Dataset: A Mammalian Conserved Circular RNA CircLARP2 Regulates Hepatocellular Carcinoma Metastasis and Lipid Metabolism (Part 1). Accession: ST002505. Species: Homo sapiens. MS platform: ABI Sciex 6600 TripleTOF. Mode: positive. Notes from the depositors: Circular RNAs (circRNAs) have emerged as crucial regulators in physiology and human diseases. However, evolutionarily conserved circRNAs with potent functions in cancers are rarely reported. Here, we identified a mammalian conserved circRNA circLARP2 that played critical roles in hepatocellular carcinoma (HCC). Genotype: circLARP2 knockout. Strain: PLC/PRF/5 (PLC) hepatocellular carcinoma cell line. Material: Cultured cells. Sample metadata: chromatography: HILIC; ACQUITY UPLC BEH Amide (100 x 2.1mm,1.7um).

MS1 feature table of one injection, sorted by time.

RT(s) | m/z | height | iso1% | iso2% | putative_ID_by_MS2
184 | 550.384 | 2.6e4 | 31 | - |
184 | 570.351 | 9.1e4 | 28 | 9 |
185 | 544.338 | 1.5e5 | 27 | - | C26H52NNaO7P+
185 | 546.352 | 4.5e4 | 29 | 24 |
186 | 522.354 | 1.5e6 | 24 | 21 |
186 | 542.321 | 2.3e4 | 35 | - |
187 | 510.352 | 3.1e4 | 28 | 8 |
188 | 520.338 | 9.3e4 | 19 | - |
188 | 508.340 | 3.7e4 | 31 | - |
188 | 438.294 | 3.2e4 | 24 | 6 | LPE O-16:1, C21H44NO6P [M+H]+
189 | 496.338 | 1.7e6 | 22 | 3 |
189 | 309.126 | 6.8e5 | 13 | 3 |
190 | 494.323 | 5.1e5 | 22 | - |
190 | 217.106 | 4.7e4 | 15 | - |
192 | 526.292 | 2.9e4 | 28 | 20 |
192 | 468.307 | 1.1e5 | 20 | 3 | LPC 14:0, C22H46NO7P [M+H]+
194 | 74.095 | 2.4e5 | 4 | - |
194 | 480.306 | 3.5e4 | 22 | - | LPE 18:1, C23H46NO7P [M+H]+
196 | 238.106 | 2.6e4 | 14 | - | C12H16NO4+
197 | 651.530 | 3.9e4 | 42 | - |
197 | 233.095 | 2.3e4 | 13 | - |
197 | 627.532 | 4.8e5 | 37 | 18 |
197 | 625.517 | 3.2e5 | 39 | - |
199 | 599.500 | 7.5e4 | 40 | - |
200 | 601.516 | 5.7e4 | 35 | - |
201 | 603.532 | 1.7e5 | 38 | 8 |
202 | 160.075 | 6.7e4 | 10 | - |
202 | 575.502 | 6.6e4 | 38 | - |
202 | 577.516 | 3.5e4 | 34 | 7 |
205 | 277.118 | 3.6e4 | 14 | - |
206 | 229.027 | 2.3e4 | 11 | - |
210 | 247.107 | 7.8e4 | 14 | - |
210 | 201.101 | 2.9e4 | 18 | - |
211 | 104.106 | 3.3e6 | 5 | - |
215 | 219.079 | 3.5e4 | 13 | 6 | C8H15N2O3S+
216 | 137.045 | 3.4e5 | 5 | - |
223 | 138.072 | 3.4e4 | - | - |
224 | 189.134 | 5.8e4 | - | - | C7H17N4O2+
226 | 275.142 | 4.1e4 | 16 | - |
226 | 233.058 | 3.2e4 | 12 | - | C8H13N2O4S+
227 | 137.069 | 4.7e5 | 7 | 1 |
229 | 332.163 | 1.3e5 | 14 | - |
229 | 254.102 | 2.1e5 | 11 | 2 | C12H16NO5+
229 | 208.097 | 1.3e5 | 12 | - |
229 | 210.079 | 1.1e5 | 8 | 4 |
229 | 205.064 | 6.1e4 | - | - |
229 | 165.054 | 4.3e4 | 9 | - |
230 | 136.075 | 1.9e5 | - | - | C8H10NO+
230 | 178.086 | 1.7e5 | 10 | 1 |
230 | 182.080 | 1.5e5 | 10 | - | C9H12NO3+
230 | 206.081 | 3.9e4 | 12 | - |
231 | 224.092 | 1.9e5 | 10 | 1 |
231 | 215.048 | 8.1e4 | 8 | 4 | C8H11N2O3S+
231 | 169.059 | 2.8e4 | 8 | - |
232 | 282.118 | 3.9e4 | 14 | - |
232 | 232.092 | 3.3e4 | - | - |
233 | 191.048 | 5.3e5 | 7 | 4 | C6H11N2O3S+
233 | 88.021 | 4.7e4 | 4 | 6 | C3H6NS+
233 | 174.022 | 3.2e4 | - | - |
234 | 246.170 | 4.2e5 | 12 | 2 |
235 | 273.048 | 6.1e4 | 10 | 8 |
239 | 294.937 | 3.5e4 | 7 | 19 |
239 | 422.924 | 3.0e4 | 10 | 29 |
240 | 166.950 | 2.0e5 | 2 | 12 |
240 | 392.914 | 2.8e4 | 9 | 29 |
241 | 264.927 | 9.5e4 | 5 | 18 |
242 | 362.904 | 8.7e4 | 9 | 30 |
244 | 656.833 | 6.5e4 | 14 | 50 |
244 | 558.856 | 4.9e4 | 13 | 45 |
246 | 602.777 | 3.1e4 | 12 | 86 |
246 | 308.848 | 2.7e4 | - | - |
248 | 176.874 | 2.7e4 | - | - |
248 | 270.108 | 5.6e4 | - | - |
249 | 241.998 | 4.5e5 | 9 | 14 |
249 | 437.951 | 1.5e5 | 16 | 27 |
249 | 120.080 | 9.1e4 | 9 | - |
249 | 731.880 | 7.6e4 | 21 | 58 |
249 | 633.903 | 6.1e4 | - | - |
249 | 339.973 | 6.0e4 | 13 | 25 |
249 | 166.086 | 4.5e4 | 12 | - | Phenylalanine, C9H11NO2 [M+H]+
249 | 232.154 | 3.6e4 | 14 | - |
249 | 535.926 | 2.2e4 | 18 | 46 |
250 | 281.008 | 1.2e5 | 11 | 18 |
250 | 188.069 | 3.9e4 | 17 | - |
250 | 476.960 | 3.7e4 | 15 | 30 |
250 | 635.901 | 2.6e4 | 22 | 24 |
250 | 335.894 | 2.2e4 | - | - |
251 | 822.776 | 4.6e4 | - | - |
251 | 336.890 | 3.8e4 | - | - |
251 | 824.774 | 3.5e4 | 18 | 32 |
251 | 238.913 | 3.0e4 | - | - |
252 | 234.916 | 2.4e6 | 3 | 17 |
252 | 332.894 | 1.5e6 | 5 | 25 |
252 | 136.939 | 8.7e5 | 2 | 14 |
252 | 626.825 | 8.7e5 | 10 | 47 |
252 | 528.847 | 7.8e5 | 9 | 41 |
252 | 430.870 | 2.2e5 | 8 | 33 |
252 | 104.106 | 9.7e4 | 5 | - |
252 | 630.820 | 7.7e4 | 14 | 13 |
252 | 724.799 | 7.1e4 | 17 | 59 |
252 | 532.841 | 4.9e4 | 12 | 12 |
252 | 920.752 | 2.8e4 | 25 | 80 |
254 | 697.895 | 2.7e5 | 15 | 48 |
254 | 599.919 | 2.0e5 | 15 | 41 |
254 | 795.871 | 3.0e4 | 27 | 60 |
255 | 403.966 | 3.5e5 | 10 | 29 |
255 | 305.989 | 2.9e5 | 10 | 21 |
255 | 501.941 | 6.5e4 | 16 | 41 |
255 | 701.890 | 2.8e4 | 25 | 18 |
256 | 208.013 | 6.6e5 | 6 | 13 |
256 | 768.967 | 6.6e4 | 23 | 54 |
256 | 670.991 | 5.4e4 | 22 | 45 |
256 | 573.013 | 2.7e4 | 18 | 39 |
257 | 475.039 | 1.3e5 | 16 | 29 |
257 | 840.038 | 2.8e4 | 27 | 59 |
257 | 509.022 | 2.3e4 | 20 | 32 |
258 | 377.062 | 1.4e5 | 12 | 20 |
259 | 546.112 | 1.3e5 | 21 | 27 |
259 | 580.096 | 3.5e4 | 22 | 29 |
261 | 260.052 | 1.1e5 | - | - |
261 | 189.133 | 1.4e5 | 8 | - | C7H17N4O2+
263 | 306.213 | 3.0e5 | 13 | 2 |
264 | 156.041 | 9.8e5 | 5 | 6 |
265 | 273.121 | 7.8e5 | 9 | 6 |
265 | 118.085 | 1.1e6 | 5 | - |
265 | 86.096 | 4.4e5 | 6 | - |
265 | 257.146 | 2.1e5 | 10 | 1 |
265 | 235.165 | 8.8e4 | 14 | - |
266 | 132.101 | 3.8e5 | 7 | 1 |
266 | 140.067 | 5.1e4 | 6 | 1 |
269 | 278.064 | 1.1e5 | 11 | 8 |
269 | 240.107 | 2.3e4 | 13 | - | C9H14N5O3+
271 | 218.137 | 2.2e6 | 8 | - |
271 | 260.052 | 1.3e5 | 10 | 8 |
271 | 159.065 | 4.3e4 | 10 | - |
271 | 186.075 | 2.3e4 | 15 | - |
272 | 204.085 | 3.2e4 | - | - | C8H14NO5+
272 | 138.054 | 2.3e4 | 10 | - |
273 | 244.078 | 4.7e4 | - | - | C8H15NNaO6+
274 | 220.117 | 3.4e5 | 9 | - | pantothenic acid, C9H17NO5 [M+H]+
274 | 242.099 | 1.1e5 | 11 | - |
274 | 202.106 | 2.4e4 | 16 | - |
275 | 258.073 | 2.7e5 | 9 | - |
277 | 133.031 | 1.2e5 | 8 | 5 |
277 | 120.101 | 5.7e4 | - | - |
277 | 104.052 | 4.3e4 | 6 | 7 | C4H10NS+
278 | 137.070 | 1.1e6 | 6 | - |
278 | 150.057 | 1.5e5 | 7 | - | Methionine, C5H11NO2S [M+H]+
283 | 145.049 | 3.3e4 | 8 | 2 |
284 | 162.075 | 2.9e5 | 6 | 1 | C6H12NO4+
284 | 130.050 | 1.1e5 | 5 | 1 |
284 | 116.070 | 8.0e4 | 6 | - |
284 | 84.044 | 5.3e4 | 5 | - |
285 | 222.013 | 5.5e4 | 7 | 7 |
286 | 237.988 | 4.4e5 | 6 | 12 |
286 | 437.011 | 6.2e4 | 12 | 17 |
286 | 534.986 | 4.7e4 | 15 | 28 |
286 | 225.970 | 3.2e4 | - | - |
287 | 433.940 | 9.4e4 | 10 | 28 |
287 | 335.964 | 8.6e4 | 8 | 24 |
287 | 176.874 | 5.4e4 | - | - |
287 | 727.869 | 4.0e4 | 19 | 59 |
287 | 629.892 | 3.7e4 | 14 | 51 |
290 | 234.917 | 2.5e6 | 3 | 19 |
290 | 332.894 | 1.7e6 | 5 | 25 |
290 | 626.824 | 1.1e6 | 10 | 45 |
290 | 528.847 | 9.8e5 | 9 | 38 |
290 | 430.870 | 2.5e5 | 9 | 34 |
290 | 532.842 | 6.3e4 | 11 | 11 |
290 | 920.755 | 3.7e4 | 24 | 79 |
291 | 630.820 | 9.5e4 | 12 | 13 |
291 | 724.800 | 9.3e4 | 18 | 62 |
291 | 822.778 | 7.0e4 | 18 | 83 |
291 | 336.890 | 4.2e4 | 8 | - |
291 | 238.913 | 3.7e4 | - | - |
291 | 1018.730 | 2.8e4 | 24 | 77 |
291 | 136.940 | 1.0e6 | 3 | 13 |
292 | 683.880 | 7.2e4 | 16 | - |
292 | 585.903 | 5.4e4 | - | - |
292 | 589.879 | 4.5e4 | 16 | 39 |
293 | 257.991 | 2.3e5 | 12 | 15 |
293 | 389.950 | 1.1e5 | 10 | 24 |
293 | 291.974 | 1.1e5 | 7 | 22 |
293 | 295.947 | 5.2e4 | - | - |
293 | 453.942 | 4.2e4 | 15 | - |
293 | 708.824 | 3.2e4 | 20 | 56 |
293 | 587.900 | 2.4e4 | - | - |
294 | 610.849 | 2.2e5 | 13 | 39 |
294 | 512.871 | 2.0e5 | 11 | 37 |
294 | 414.895 | 2.0e5 | 8 | 27 |
294 | 667.905 | 5.5e4 | 17 | 48 |
294 | 569.932 | 5.2e4 | 15 | 36 |
294 | 692.851 | 3.8e4 | - | - |
294 | 471.953 | 3.0e4 | - | - |
294 | 573.903 | 2.8e4 | - | - |
294 | 316.920 | 5.5e5 | 4 | 18 |
294 | 193.997 | 2.7e5 | - | - |
294 | 496.899 | 2.0e5 | 11 | 27 |
294 | 594.876 | 1.7e5 | - | - |
294 | 373.976 | 1.3e5 | 10 | 16 |
294 | 398.921 | 1.1e5 | 9 | 24 |
294 | 596.874 | 6.3e4 | 12 | 17 |
294 | 553.955 | 5.5e4 | 18 | 35 |
294 | 676.877 | 4.8e4 | 15 | 35 |
294 | 195.995 | 4.0e4 | - | - |
294 | 437.971 | 4.0e4 | 15 | 20 |
294 | 276.001 | 3.9e4 | - | - |
294 | 182.081 | 3.1e4 | 18 | - |
294 | 557.928 | 3.1e4 | 17 | 26 |
294 | 165.054 | 2.8e4 | - | - |
294 | 774.855 | 2.6e4 | - | - |
295 | 218.943 | 6.0e5 | 4 | 12 |
295 | 480.926 | 2.2e5 | 8 | 22 |
295 | 578.902 | 2.2e5 | 11 | 26 |
295 | 242.017 | 1.0e5 | 14 | - |
295 | 635.957 | 6.7e4 | - | - |
295 | 537.981 | 6.1e4 | - | - |
295 | 660.902 | 6.0e4 | - | - |
295 | 758.881 | 3.6e4 | - | - |
295 | 541.955 | 3.1e4 | - | - |
295 | 421.996 | 2.9e4 | 19 | 20 |
295 | 455.978 | 2.5e4 | - | - |
296 | 300.946 | 4.7e5 | 6 | - |
296 | 358.001 | 1.1e5 | - | - |
296 | 382.948 | 1.0e5 | 8 | - |
296 | 178.023 | 9.5e4 | 8 | - |
296 | 644.930 | 8.6e4 | 15 | 23 |
296 | 604.010 | 7.4e4 | 16 | - |
296 | 619.985 | 6.6e4 | - | - |
296 | 564.927 | 5.6e4 | - | - |
296 | 522.009 | 5.3e4 | - | - |
296 | 742.906 | 4.4e4 | - | - |
296 | 563.930 | 3.2e4 | - | - |
296 | 525.980 | 3.1e4 | - | - |
296 | 824.909 | 2.7e4 | - | - |
296 | 546.954 | 3.2e5 | 12 | 15 |
296 | 464.953 | 2.5e5 | 10 | 14 |
296 | 342.029 | 1.3e5 | - | - |
296 | 628.956 | 1.2e5 | - | - |
296 | 226.044 | 8.2e4 | 21 | - |
296 | 726.934 | 5.5e4 | - | - |
296 | 506.034 | 4.2e4 | 16 | 10 |
296 | 808.934 | 3.9e4 | 22 | 28 |
296 | 406.021 | 3.5e4 | 16 | - |
296 | 890.938 | 3.2e4 | - | - |
296 | 686.017 | 2.4e4 | - | - |
297 | 284.971 | 8.9e5 | 5 | 6 |
297 | 202.968 | 4.0e5 | 4 | 7 |
297 | 162.049 | 1.3e5 | 5 | - |
297 | 366.974 | 1.2e5 | - | - |
297 | 710.960 | 9.4e4 | 18 | 19 |
297 | 588.037 | 7.4e4 | 20 | 10 |
297 | 120.966 | 6.8e4 | - | - |
297 | 792.961 | 5.7e4 | 24 | 20 |
297 | 874.961 | 5.3e4 | 22 | 19 |
297 | 510.007 | 2.8e4 | - | - |
297 | 670.040 | 2.8e4 | 24 | 15 |
297 | 956.966 | 2.6e4 | - | - |
298 | 530.980 | 6.3e5 | 12 | 9 |
298 | 448.977 | 4.3e5 | 10 | 8 |
298 | 612.982 | 2.2e5 | 15 | 9 |
298 | 694.984 | 1.6e5 | 19 | 9 |
298 | 326.055 | 1.5e5 | 9 | 3 |
298 | 572.063 | 9.6e4 | 17 | 4 |
298 | 490.059 | 5.5e4 | 16 | - |
298 | 390.049 | 4.8e4 | 19 | - |
298 | 183.004 | 3.8e4 | - | - |
298 | 494.033 | 3.7e4 | 14 | - |
298 | 654.067 | 3.5e4 | 23 | 7 |
298 | 204.122 | 1.3e5 | 10 | - | Acetylcarnitine, C9H17NO4 [M+H]+
298 | 242.078 | 1.2e5 | 11 | 9 |
298 | 776.988 | 1.2e5 | 17 | 12 |
298 | 858.992 | 1.2e5 | 21 | 13 |
298 | 308.108 | 6.1e4 | 15 | - |
298 | 940.994 | 5.8e4 | 25 | 13 |
298 | 1022.993 | 4.1e4 | 27 | 16 |
298 | 736.070 | 2.6e4 | - | - |
298 | 144.047 | 2.3e4 | - | - |
299 | 265.110 | 9.7e4 | 17 | - | C12H17N4OS+
299 | 167.031 | 7.1e4 | 9 | - |
299 | 122.070 | 3.5e4 | - | - |
299 | 636.116 | 3.5e4 | - | - |
299 | 554.114 | 3.4e4 | 22 | - |
299 | 472.114 | 3.0e4 | - | - |
299 | 183.007 | 2.9e4 | - | - |
300 | 226.105 | 1.7e5 | 13 | - | C9H17NNaO4+
300 | 308.105 | 6.9e4 | 14 | - |
300 | 472.109 | 2.2e4 | 27 | - |
302 | 205.067 | 3.4e4 | - | - |
303 | 351.000 | 3.7e5 | 10 | 2 |
303 | 270.001 | 2.2e5 | - | - |
303 | 517.009 | 1.1e5 | - | - |
304 | 599.012 | 6.1e4 | - | - |
306 | 681.016 | 5.1e4 | - | - |
306 | 324.039 | 2.6e5 | 12 | - |
306 | 570.048 | 2.0e5 | 17 | - |
306 | 160.033 | 1.3e5 | 6 | - |
306 | 488.044 | 1.1e5 | 15 | - |
306 | 652.050 | 9.6e4 | 18 | - |
306 | 734.052 | 7.3e4 | 29 | - |
306 | 898.056 | 5.8e4 | 27 | - |
306 | 816.056 | 5.4e4 | 28 | - |
306 | 980.059 | 3.0e4 | 28 | - |
306 | 1062.063 | 2.5e4 | 29 | - |
308 | 638.005 | 2.4e4 | - | - |
310 | 502.022 | 1.4e5 | 16 | - |
310 | 912.036 | 7.2e4 | 26 | 8 |
310 | 994.039 | 4.3e4 | 36 | 10 |
310 | 795.525 | 2.7e4 | 51 | - |
310 | 584.027 | 2.0e5 | 18 | - |
310 | 502.027 | 1.6e5 | 15 | - |
310 | 338.018 | 1.5e5 | 9 | - |
310 | 666.029 | 1.5e5 | 18 | 4 |
310 | 748.033 | 1.3e5 | 24 | 5 |
310 | 174.014 | 8.0e4 | 5 | - |
310 | 830.036 | 7.9e4 | 27 | 7 |
310 | 420.020 | 7.5e4 | 13 | - |
310 | 277.997 | 4.8e4 | 8 | - |
310 | 256.015 | 4.7e4 | 9 | - |
310 | 606.007 | 4.6e4 | 17 | - |
310 | 688.009 | 4.0e4 | 25 | 8 |
310 | 852.015 | 3.5e4 | 25 | 10 |
310 | 1076.044 | 3.1e4 | 27 | 8 |
310 | 770.012 | 3.1e4 | 29 | - |
310 | 836.524 | 3.0e4 | 19 | - |
310 | 524.006 | 3.0e4 | 18 | - |
310 | 877.528 | 2.9e4 | 24 | - |
310 | 918.528 | 2.9e4 | 23 | - |
310 | 934.018 | 2.5e4 | 30 | 12 |
310 | 754.525 | 2.4e4 | 46 | - |
310 | 1000.533 | 2.4e4 | - | - |
310 | 1041.535 | 2.3e4 | 33 | - |
311 | 959.530 | 2.3e4 | 77 | - |
311 | 203.051 | 2.3e4 | - | - |
313 | 1048.024 | 1.0e5 | - | - |
313 | 802.517 | 6.1e4 | - | - |
314 | 761.016 | 1.3e6 | - | - |
314 | 1007.026 | 6.2e5 | 23 | - |
314 | 884.019 | 1.5e5 | - | - |
314 | 966.023 | 1.2e5 | 28 | 3 |
314 | 1130.529 | 4.4e4 | - | - |
314 | 1089.528 | 4.1e4 | 26 | - |
314 | 1171.528 | 3.7e4 | 142 | - |
314 | 761.512 | 3.3e4 | - | - |
314 | 1089.027 | 2.8e5 | 22 | 7 |
314 | 1171.030 | 1.8e5 | 29 | - |
314 | 1130.026 | 7.0e4 | 33 | 5 |
314 | 1048.526 | 5.5e4 | - | - |
314 | 927.023 | 3.7e4 | 19 | - |
314 | 813.995 | 2.6e4 | 18 | - |
314 | 854.998 | 2.3e4 | 23 | - |
315 | 925.522 | 5.4e4 | - | - |
315 | 772.992 | 3.0e4 | 16 | - |
315 | 803.018 | 2.8e4 | 8 | - |
316 | 720.013 | 7.1e4 | 15 | - |
316 | 720.513 | 3.0e4 | - | - |
317 | 268.999 | 4.9e6 | - | - |
317 | 433.003 | 2.8e6 | 9 | 2 |
317 | 186.995 | 2.1e6 | - | - |
317 | 679.013 | 1.7e6 | 15 | - |
317 | 843.019 | 1.4e6 | 16 | 5 |
317 | 925.023 | 7.2e5 | 20 | - |
317 | 966.522 | 6.4e4 | 15 | - |
318 | 515.007 | 5.3e6 | - | - |
318 | 597.010 | 2.0e6 | 12 | - |
318 | 762.019 | 1.9e5 | 25 | 5 |
318 | 1009.028 | 3.4e4 | - | - |
318 | 885.020 | 3.4e4 | - | - |
318 | 1049.027 | 2.4e4 | - | - |
318 | 802.016 | 1.6e5 | - | - |
318 | 884.521 | 7.6e4 | 16 | - |
318 | 843.517 | 5.4e4 | 15 | - |
318 | 1007.526 | 4.9e4 | 20 | - |
318 | 638.011 | 2.5e4 | - | - |
318 | 937.002 | 2.5e4 | - | - |
319 | 516.009 | 5.7e5 | - | - |
319 | 187.998 | 8.0e4 | - | - |
319 | 271.001 | 5.0e4 | 7 | - |
321 | 104.991 | 3.7e5 | - | - |
322 | 292.956 | 4.9e4 | - | - |
323 | 690.992 | 2.8e4 | 18 | - |
323 | 608.988 | 2.7e4 | 10 | - |
323 | 731.994 | 2.7e4 | - | - |
323 | 649.996 | 2.6e4 | - | - |
324 | 1112.988 | 4.4e4 | 27 | - |
324 | 567.987 | 3.5e4 | 13 | - |
325 | 1030.983 | 5.8e4 | 24 | - |
325 | 649.989 | 2.6e4 | - | - |
326 | 866.978 | 7.3e4 | 25 | - |
326 | 948.980 | 6.9e4 | 25 | - |
326 | 530.978 | 4.2e4 | - | - |
326 | 448.978 | 2.5e4 | 16 | - |
327 | 784.976 | 8.3e4 | 23 | 7 |
327 | 702.973 | 8.3e4 | 16 | 5 |
327 | 374.961 | 4.0e4 | - | - |
328 | 538.966 | 8.4e4 | 12 | 5 |
328 | 620.968 | 8.2e4 | 18 | 5 |
328 | 448.973 | 2.4e4 | 17 | 13 |
329 | 292.959 | 1.0e5 | - | - |
329 | 202.968 | 2.5e4 | 7 | - |
